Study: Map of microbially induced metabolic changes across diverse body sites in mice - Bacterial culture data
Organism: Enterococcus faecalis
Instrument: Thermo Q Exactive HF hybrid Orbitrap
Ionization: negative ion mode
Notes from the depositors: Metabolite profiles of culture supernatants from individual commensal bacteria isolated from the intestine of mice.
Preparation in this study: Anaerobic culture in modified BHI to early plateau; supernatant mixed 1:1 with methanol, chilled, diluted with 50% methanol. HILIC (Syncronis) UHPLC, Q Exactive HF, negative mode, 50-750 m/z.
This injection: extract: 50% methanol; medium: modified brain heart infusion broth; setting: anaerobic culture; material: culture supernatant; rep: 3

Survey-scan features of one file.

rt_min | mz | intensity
8.52 | 115.897 | 1.3e4
8.52 | 329.145 | 1.1e4
8.54 | 218.077 | 2.7e4
8.54 | 396.187 | 2.7e4
8.54 | 343.208 | 2.2e4
8.54 | 453.208 | 2.1e4
8.54 | 346.054 | 1.9e4
8.54 | 387.234 | 1.2e4
8.54 | 294.158 | 1.2e4
8.55 | 257.124 | 7.3e4
8.55 | 559.234 | 3.0e4
8.55 | 238.993 | 1.9e4
8.56 | 359.228 | 5.9e4
8.56 | 308.160 | 4.3e4
8.56 | 415.229 | 2.3e4
8.56 | 78.959 | 2.3e4
8.56 | 290.098 | 2.0e4
8.56 | 209.997 | 1.6e4
8.56 | 543.687 | 1.5e4
8.56 | 430.229 | 1.3e4
8.57 | 515.263 | 1.0e5
8.57 | 575.229 | 8.1e4
8.57 | 136.891 | 6.1e4
8.57 | 423.161 | 5.3e4
8.57 | 222.049 | 4.1e4
8.57 | 371.155 | 3.5e4
8.57 | 253.986 | 3.4e4
8.57 | 688.350 | 3.4e4
8.57 | 276.137 | 3.0e4
8.57 | 171.910 | 2.9e4
8.57 | 420.233 | 2.9e4
8.57 | 309.004 | 2.1e4
8.57 | 333.140 | 1.9e4
8.57 | 191.986 | 1.7e4
8.57 | 93.045 | 1.7e4
8.57 | 155.059 | 1.5e4
8.57 | 381.187 | 1.2e4
8.57 | 147.029 | 1.2e4
8.57 | 236.022 | 1.1e4
8.57 | 495.128 | 1.0e4
